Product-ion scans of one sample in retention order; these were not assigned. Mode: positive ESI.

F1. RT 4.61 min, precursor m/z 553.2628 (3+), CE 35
#	MZ	Height
1	481.234	22
2	532.278	21
3	541.762	34
4	575.454	34
5	622.121	32
6	632.041	47
7	676.350	17
8	677.004	19
9	681.647	19
10	690.503	100
11	691.316	16
12	701.546	24
13	733.119	34
14	747.018	17

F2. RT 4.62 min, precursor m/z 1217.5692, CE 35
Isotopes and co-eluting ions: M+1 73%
#	MZ	Height
1	780.120	47
2	838.257	100
3	973.459	32

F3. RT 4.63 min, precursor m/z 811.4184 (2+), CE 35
#	MZ	Height
1	666.227	13
2	666.970	4
3	680.265	43
4	680.966	15
5	723.027	13
6	736.921	100
7	738.063	4
8	788.386	14
9	789.049	5
10	793.670	8
11	1066.481	6
12	1164.506	6
13	1165.484	14
14	1222.623	5

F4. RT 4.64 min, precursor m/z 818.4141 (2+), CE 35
#	MZ	Height
1	665.868	14
2	679.762	34
3	680.367	20
4	736.252	41
5	736.978	45
6	777.886	45
7	778.568	27
8	786.617	100
9	787.474	16
10	801.194	16
11	1065.479	14
12	1164.498	36
13	1165.502	23
14	1221.539	13

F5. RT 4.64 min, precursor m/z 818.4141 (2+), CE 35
#	MZ	Height
1	665.993	19
2	679.999	56
3	722.586	18
4	736.271	49
5	737.019	22
6	744.299	12
7	777.799	38
8	778.509	18
9	786.607	100
10	800.863	14
11	1065.444	21
12	1164.446	45
13	1165.511	18
14	1221.575	14

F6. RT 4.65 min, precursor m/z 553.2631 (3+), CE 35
#	MZ	Height
1	426.025	23
2	457.118	29
3	532.202	23
4	533.592	36
5	538.425	23
6	541.742	43
7	575.504	55
8	621.829	29
9	632.086	88
10	676.549	53
11	690.306	100
12	691.031	72
13	733.095	45
14	747.045	31

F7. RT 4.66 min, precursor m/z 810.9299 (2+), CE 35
#	MZ	Height
1	666.131	12
2	680.025	53
3	722.637	18
4	736.577	100
5	737.479	13
6	787.832	10
7	788.566	10
8	793.296	6
9	994.446	4
10	1065.432	7
11	1164.441	15
12	1165.530	10
13	1221.632	6

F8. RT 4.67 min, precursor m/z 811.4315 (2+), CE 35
#	MZ	Height
1	666.529	15
2	679.898	12
3	680.529	40
4	681.549	5
5	722.980	13
6	736.463	21
7	737.108	100
8	788.483	25
9	793.619	10
10	1066.475	8
11	1164.396	6
12	1165.539	18
13	1166.581	7
14	1222.583	7

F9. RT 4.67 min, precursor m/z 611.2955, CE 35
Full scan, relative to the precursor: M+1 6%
#	MZ	Height
1	195.078	12
2	196.113	9
3	366.405	10
4	367.340	10
5	370.177	7
6	397.262	27
7	398.303	48
8	399.250	80
9	437.177	9
10	438.158	13
11	448.270	20
12	449.280	63
13	450.239	100
14	579.259	48

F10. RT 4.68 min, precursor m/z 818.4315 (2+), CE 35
#	MZ	Height
1	666.081	14
2	680.018	50
3	722.599	15
4	736.493	68
5	777.839	38
6	778.483	10
7	786.629	100
8	801.314	13
9	994.366	8
10	1065.398	15
11	1164.542	40
12	1165.501	16
13	1221.475	14
14	1358.613	8

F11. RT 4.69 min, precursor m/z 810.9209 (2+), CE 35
#	MZ	Height
1	666.013	27
2	679.799	53
3	680.443	37
4	722.583	20
5	728.126	8
6	736.314	100
7	737.003	89
8	788.129	34
9	792.841	9
10	793.647	7
11	1065.539	15
12	1164.504	28
13	1165.494	14
14	1221.496	15

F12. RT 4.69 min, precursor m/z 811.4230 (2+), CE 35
#	MZ	Height
1	666.224	10
2	680.251	37
3	681.008	14
4	722.818	10
5	728.051	7
6	736.900	100
7	737.915	4
8	788.293	13
9	789.046	7
10	793.648	7
11	1066.508	7
12	1164.720	9
13	1165.568	12
14	1222.660	6

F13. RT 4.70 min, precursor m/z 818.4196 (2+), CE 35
#	MZ	Height
1	472.291	9
2	666.023	16
3	680.054	52
4	722.645	10
5	736.510	64
6	744.545	14
7	777.993	54
8	786.558	100
9	800.939	17
10	994.416	13
11	1065.430	16
12	1164.516	46
13	1165.634	14
14	1221.566	18

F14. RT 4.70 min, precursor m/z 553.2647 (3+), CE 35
#	MZ	Height
1	425.947	19
2	457.090	26
3	460.551	18
4	532.156	20
5	533.551	21
6	541.674	40
7	575.404	38
8	622.074	23
9	632.006	57
10	676.541	30
11	681.564	19
12	690.540	100
13	701.653	32
14	733.006	25

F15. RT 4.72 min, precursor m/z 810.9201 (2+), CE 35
#	MZ	Height
1	666.080	21
2	679.817	55
3	680.476	51
4	722.565	22
5	736.288	100
6	736.993	95
7	788.073	24
8	793.135	9
9	994.393	10
10	1065.429	10
11	1164.534	32
12	1165.516	15
13	1221.529	12
14	1222.651	8

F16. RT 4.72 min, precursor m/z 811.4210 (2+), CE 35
#	MZ	Height
1	666.536	14
2	679.783	9
3	680.484	51
4	722.959	15
5	736.779	100
6	737.481	27
7	788.487	25
8	793.983	7
9	1065.425	6
10	1066.449	8
11	1164.630	9
12	1165.557	17
13	1166.552	7
14	1222.533	7

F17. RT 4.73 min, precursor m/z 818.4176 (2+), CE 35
#	MZ	Height
1	665.746	12
2	680.052	48
3	722.565	13
4	736.542	70
5	744.231	11
6	778.013	46
7	786.600	100
8	801.131	21
9	994.420	10
10	1065.459	21
11	1164.501	38
12	1165.572	20
13	1221.553	13
14	1222.532	9

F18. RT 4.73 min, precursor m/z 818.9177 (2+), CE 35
#	MZ	Height
1	666.044	25
2	679.852	59
3	680.508	42
4	736.314	71
5	736.992	71
6	744.597	28
7	777.851	55
8	778.581	36
9	786.339	100
10	787.082	96
11	801.095	33
12	1065.439	26
13	1164.505	63
14	1165.583	39

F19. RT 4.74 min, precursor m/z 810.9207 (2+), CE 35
#	MZ	Height
1	665.747	7
2	666.497	6
3	679.790	27
4	680.463	22
5	722.637	12
6	736.558	100
7	737.402	12
8	787.825	11
9	788.523	7
10	793.049	7
11	1065.383	7
12	1164.551	16
13	1165.553	8
14	1221.509	8

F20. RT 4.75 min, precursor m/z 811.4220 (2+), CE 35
#	MZ	Height
1	666.224	10
2	679.811	7
3	680.515	43
4	723.014	13
5	728.107	5
6	736.921	100
7	788.572	16
8	793.649	9
9	995.425	4
10	1066.537	6
11	1164.572	5
12	1165.510	14
13	1166.542	5
14	1222.443	8

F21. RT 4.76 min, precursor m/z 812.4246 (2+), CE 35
#	MZ	Height
1	666.626	9
2	667.478	10
3	680.497	37
4	681.380	35
5	723.177	8
6	723.997	11
7	737.076	58
8	737.936	100
9	789.453	25
10	794.339	7
11	795.068	9
12	1165.521	9
13	1166.523	11
14	1167.553	11

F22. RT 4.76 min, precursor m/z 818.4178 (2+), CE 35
#	MZ	Height
1	666.032	15
2	680.014	49
3	687.957	8
4	736.262	40
5	736.978	26
6	744.525	12
7	778.056	53
8	786.597	100
9	801.105	21
10	994.473	9
11	1065.429	14
12	1164.521	34
13	1165.554	16
14	1221.452	13

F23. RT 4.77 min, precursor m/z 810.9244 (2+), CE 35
#	MZ	Height
1	665.829	15
2	666.516	15
3	679.805	54
4	680.453	58
5	722.470	23
6	723.221	14
7	736.291	100
8	737.077	97
9	787.940	20
10	788.611	19
11	1065.507	17
12	1164.526	36
13	1165.597	16
14	1221.487	17

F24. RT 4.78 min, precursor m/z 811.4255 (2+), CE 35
#	MZ	Height
1	666.286	14
2	680.395	64
3	723.005	14
4	736.732	100
5	737.395	33
6	788.335	15
7	788.992	9
8	793.602	13
9	1065.564	7
10	1066.586	8
11	1164.561	9
12	1165.530	20
13	1166.527	7
14	1222.510	7

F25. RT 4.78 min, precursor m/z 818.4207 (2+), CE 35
#	MZ	Height
1	666.063	15
2	680.068	54
3	722.381	16
4	736.259	40
5	736.881	26
6	744.147	13
7	777.794	44
8	778.506	15
9	786.582	100
10	801.105	19
11	1065.432	21
12	1164.447	44
13	1165.568	19
14	1221.542	17

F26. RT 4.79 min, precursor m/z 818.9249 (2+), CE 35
#	MZ	Height
1	666.000	16
2	680.078	58
3	681.059	12
4	736.317	48
5	737.025	32
6	744.636	12
7	777.769	40
8	778.552	22
9	786.597	100
10	787.522	21
11	801.227	22
12	1065.395	15
13	1164.485	34
14	1165.526	21

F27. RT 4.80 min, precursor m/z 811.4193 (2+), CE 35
#	MZ	Height
1	666.204	11
2	680.204	47
3	680.988	17
4	722.835	14
5	728.078	6
6	736.778	100
7	737.482	32
8	788.349	15
9	789.067	9
10	793.610	12
11	1066.424	7
12	1164.523	8
13	1165.555	19
14	1222.500	8

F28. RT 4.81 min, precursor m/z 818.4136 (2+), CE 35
#	MZ	Height
1	666.058	22
2	679.811	71
3	680.488	37
4	722.526	19
5	736.257	84
6	736.872	36
7	777.795	67
8	778.415	23
9	786.388	100
10	787.015	64
11	801.115	30
12	1065.435	28
13	1164.494	79
14	1165.515	34

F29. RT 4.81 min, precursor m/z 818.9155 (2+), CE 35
#	MZ	Height
1	666.050	18
2	679.811	33
3	680.555	29
4	736.558	73
5	744.569	13
6	777.846	35
7	778.606	26
8	786.596	100
9	787.506	16
10	801.044	16
11	1065.438	19
12	1164.529	44
13	1165.569	18
14	1221.420	13

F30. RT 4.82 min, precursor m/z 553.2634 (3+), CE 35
#	MZ	Height
1	457.049	40
2	532.543	28
3	533.614	36
4	538.414	31
5	541.793	56
6	575.524	70
7	621.909	34
8	632.033	100
9	676.516	76
10	690.237	92
11	690.861	93
12	701.410	30
13	733.071	36
14	746.814	36

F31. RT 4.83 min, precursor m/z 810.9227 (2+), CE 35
#	MZ	Height
1	666.122	26
2	680.092	82
3	681.000	11
4	722.341	16
5	727.655	11
6	736.298	100
7	737.081	91
8	787.805	18
9	788.419	20
10	793.159	12
11	1065.409	11
12	1164.593	27
13	1165.581	12
14	1221.500	15

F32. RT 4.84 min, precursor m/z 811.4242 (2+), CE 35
#	MZ	Height
1	666.204	14
2	680.241	50
3	680.951	18
4	722.850	11
5	728.056	6
6	736.925	100
7	738.063	6
8	788.314	16
9	789.092	8
10	793.699	11
11	1066.463	8
12	1164.627	10
13	1165.572	16
14	1222.538	6

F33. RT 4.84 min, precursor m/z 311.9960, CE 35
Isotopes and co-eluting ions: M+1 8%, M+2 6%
#	MZ	Height
1	177.047	5
2	204.030	19
3	206.068	10
4	210.058	5
5	211.127	6
6	246.057	58
7	247.127	10
8	248.102	27
9	249.069	4
10	269.943	52
11	283.992	100

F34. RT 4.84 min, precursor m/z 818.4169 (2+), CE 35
#	MZ	Height
1	666.115	13
2	680.018	52
3	722.584	12
4	736.504	62
5	744.277	7
6	777.850	46
7	778.509	10
8	786.591	100
9	801.265	17
10	1065.410	14
11	1164.432	40
12	1165.587	16
13	1221.473	16
14	1222.491	8

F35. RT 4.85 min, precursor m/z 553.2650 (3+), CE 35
#	MZ	Height
1	451.414	19
2	532.237	19
3	533.445	16
4	538.530	19
5	541.725	20
6	575.463	32
7	621.960	27
8	631.987	53
9	676.349	21
10	677.169	16
11	681.648	19
12	690.541	100
13	701.641	22
14	733.492	17

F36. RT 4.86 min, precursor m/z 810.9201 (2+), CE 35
#	MZ	Height
1	666.017	12
2	680.073	52
3	680.888	8
4	722.573	15
5	727.748	5
6	736.526	100
7	737.387	11
8	787.889	14
9	788.497	12
10	793.163	6
11	1065.408	7
12	1164.527	16
13	1165.553	11
14	1221.426	6

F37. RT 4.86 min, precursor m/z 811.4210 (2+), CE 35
#	MZ	Height
1	666.203	15
2	680.245	56
3	681.008	17
4	722.789	13
5	728.356	7
6	736.747	100
7	737.452	38
8	788.326	16
9	789.005	9
10	793.713	9
11	1066.546	7
12	1164.507	9
13	1165.552	22
14	1222.560	10

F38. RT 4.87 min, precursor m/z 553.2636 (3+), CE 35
#	MZ	Height
1	451.444	18
2	532.188	24
3	533.581	24
4	538.446	19
5	541.809	33
6	575.272	23
7	575.957	23
8	621.919	24
9	632.060	56
10	676.803	23
11	690.496	100
12	691.449	18
13	701.606	25
14	732.869	27

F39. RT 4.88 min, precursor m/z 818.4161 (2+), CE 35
#	MZ	Height
1	665.981	20
2	680.042	50
3	688.012	9
4	722.509	12
5	736.463	75
6	744.343	12
7	778.003	53
8	786.608	100
9	801.121	18
10	994.388	10
11	1065.449	19
12	1164.520	44
13	1165.521	18
14	1221.508	15

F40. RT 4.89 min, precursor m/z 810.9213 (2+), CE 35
#	MZ	Height
1	666.059	22
2	679.818	51
3	680.449	40
4	722.638	26
5	727.597	8
6	736.277	100
7	736.985	89
8	788.034	31
9	793.612	12
10	1065.406	12
11	1164.495	29
12	1165.440	14
13	1221.568	12
14	1222.533	9

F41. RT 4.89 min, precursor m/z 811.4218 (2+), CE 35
#	MZ	Height
1	666.257	12
2	680.224	49
3	680.973	14
4	722.979	14
5	728.167	7
6	736.785	100
7	737.414	29
8	788.512	22
9	793.913	6
10	1066.471	9
11	1164.634	8
12	1165.569	17
13	1166.609	7
14	1222.483	7

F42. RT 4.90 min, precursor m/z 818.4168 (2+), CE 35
#	MZ	Height
1	665.978	18
2	679.853	52
3	680.545	39
4	736.547	98
5	744.598	21
6	777.837	51
7	778.599	35
8	786.450	100
9	787.149	75
10	801.088	23
11	994.414	17
12	1065.388	21
13	1164.475	55
14	1165.488	33

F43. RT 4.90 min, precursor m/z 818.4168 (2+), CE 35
#	MZ	Height
1	679.960	55
2	722.399	9
3	736.556	59
4	744.512	11
5	777.864	37
6	778.487	10
7	786.575	100
8	800.786	8
9	994.429	11
10	1065.420	16
11	1164.499	33
12	1165.497	16
13	1221.536	16
14	1358.444	8

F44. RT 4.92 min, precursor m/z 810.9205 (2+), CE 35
#	MZ	Height
1	666.050	12
2	679.747	30
3	680.450	29
4	722.670	15
5	727.702	5
6	736.526	100
7	737.460	7
8	787.867	10
9	788.503	9
10	793.641	7
11	1065.379	7
12	1164.470	14
13	1165.539	8
14	1221.493	9

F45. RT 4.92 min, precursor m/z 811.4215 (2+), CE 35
#	MZ	Height
1	666.342	12
2	680.414	46
3	722.817	7
4	736.934	100
5	737.940	5
6	788.366	11
7	793.649	8
8	1066.432	6
9	1164.582	6
10	1165.548	15
11	1166.533	5
12	1222.545	6

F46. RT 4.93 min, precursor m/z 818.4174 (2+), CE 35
#	MZ	Height
1	665.898	13
2	679.717	20
3	680.413	18
4	736.387	50
5	737.053	16
6	744.395	10
7	777.899	31
8	778.506	12
9	786.576	100
10	994.417	10
11	1065.478	14
12	1164.518	36
13	1165.560	21
14	1221.563	12

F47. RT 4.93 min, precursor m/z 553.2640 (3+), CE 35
#	MZ	Height
1	457.225	19
2	531.919	21
3	533.253	23
4	538.392	17
5	541.751	41
6	547.393	23
7	575.461	37
8	622.003	22
9	631.979	49
10	676.577	37
11	690.525	100
12	691.416	24
13	701.591	23
14	733.071	33

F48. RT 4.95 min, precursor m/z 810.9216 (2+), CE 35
#	MZ	Height
1	665.797	12
2	680.023	53
3	722.636	20
4	736.543	100
5	737.510	13
6	787.836	15
7	788.448	6
8	793.232	9
9	794.012	6
10	994.467	7
11	1065.486	8
12	1164.559	16
13	1165.537	10
14	1221.467	9

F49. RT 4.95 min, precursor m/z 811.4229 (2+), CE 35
#	MZ	Height
1	666.276	11
2	680.227	54
3	680.978	17
4	722.761	15
5	723.511	7
6	736.773	100
7	737.470	37
8	788.536	27
9	794.048	8
10	1066.512	8
11	1164.617	12
12	1165.595	20
13	1166.503	7
14	1222.483	7

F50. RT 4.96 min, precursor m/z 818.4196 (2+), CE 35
#	MZ	Height
1	679.738	28
2	680.517	26
3	736.254	51
4	736.870	31
5	744.513	13
6	777.737	36
7	778.551	33
8	786.591	100
9	787.409	15
10	801.135	23
11	1065.466	20
12	1164.544	37
13	1165.506	21
14	1221.504	14

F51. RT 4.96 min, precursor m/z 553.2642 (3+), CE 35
#	MZ	Height
1	425.914	45
2	456.984	36
3	533.510	41
4	541.881	67
5	575.301	40
6	621.894	29
7	631.798	59
8	632.629	37
9	676.522	60
10	681.661	29
11	690.307	100
12	691.034	94
13	701.557	49
14	732.848	29

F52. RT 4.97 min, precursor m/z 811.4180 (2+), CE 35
#	MZ	Height
1	666.225	13
2	680.218	50
3	680.949	13
4	722.811	13
5	728.110	6
6	736.754	100
7	737.427	27
8	788.313	20
9	789.053	6
10	793.652	9
11	1066.488	6
12	1164.544	10
13	1165.526	16
14	1222.556	7

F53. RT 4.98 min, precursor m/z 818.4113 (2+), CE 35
#	MZ	Height
1	665.819	11
2	680.000	57
3	722.664	16
4	736.486	66
5	744.488	17
6	777.386	9
7	778.056	52
8	786.566	100
9	801.120	19
10	994.499	12
11	1065.494	20
12	1164.502	34
13	1165.451	17
14	1221.536	15

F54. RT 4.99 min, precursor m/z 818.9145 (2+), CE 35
#	MZ	Height
1	666.001	17
2	680.067	66
3	722.587	21
4	736.271	64
5	737.006	65
6	744.505	24
7	778.001	67
8	786.367	100
9	787.088	100
10	801.154	33
11	1065.385	29
12	1164.449	64
13	1165.469	24
14	1221.540	21

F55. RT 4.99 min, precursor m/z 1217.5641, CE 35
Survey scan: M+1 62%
#	MZ	Height
1	448.268	9
2	749.464	44
3	779.294	22
4	781.395	39
5	813.245	38
6	819.251	27
7	1004.617	36
8	1189.692	44
9	1198.533	100
10	1199.723	33

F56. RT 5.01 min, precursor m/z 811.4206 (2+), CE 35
#	MZ	Height
1	666.157	12
2	680.259	47
3	681.052	15
4	722.773	11
5	723.587	7
6	736.522	28
7	737.188	100
8	788.494	23
9	793.710	10
10	1066.474	9
11	1164.589	10
12	1165.579	14
13	1166.558	7
14	1222.546	8

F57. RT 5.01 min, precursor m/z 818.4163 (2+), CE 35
#	MZ	Height
1	665.761	13
2	679.944	63
3	722.526	17
4	736.248	47
5	736.948	27
6	744.564	13
7	777.820	37
8	778.473	18
9	786.552	100
10	994.398	12
11	1065.495	20
12	1164.556	49
13	1165.633	17
14	1221.467	13

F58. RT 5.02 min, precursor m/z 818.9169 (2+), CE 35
#	MZ	Height
1	665.997	21
2	680.090	57
3	722.543	15
4	736.457	100
5	744.605	22
6	777.480	17
7	778.131	57
8	786.441	100
9	787.109	69
10	801.149	22
11	1065.421	25
12	1164.541	57
13	1165.569	27
14	1221.544	15

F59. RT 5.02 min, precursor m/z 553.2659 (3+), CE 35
#	MZ	Height
1	425.642	25
2	457.114	29
3	532.054	27
4	533.610	30
5	538.523	32
6	541.783	57
7	575.475	53
8	621.712	27
9	622.512	28
10	632.038	100
11	676.535	52
12	690.251	100
13	691.047	83
14	701.291	24

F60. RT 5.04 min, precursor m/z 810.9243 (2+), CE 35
#	MZ	Height
1	666.042	12
2	679.858	34
3	680.494	24
4	722.698	18
5	736.594	100
6	737.440	10
7	788.072	16
8	793.198	8
9	1065.399	7
10	1066.415	5
11	1164.524	17
12	1165.628	10
13	1221.508	8
14	1222.497	5

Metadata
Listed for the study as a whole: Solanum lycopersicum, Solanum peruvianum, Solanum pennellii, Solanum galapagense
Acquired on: LTQ-FT (Thermo Fisher Scientific)
This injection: organism: Solanum peruvianum; cultivar: LA3858; tissue: fruit
Study: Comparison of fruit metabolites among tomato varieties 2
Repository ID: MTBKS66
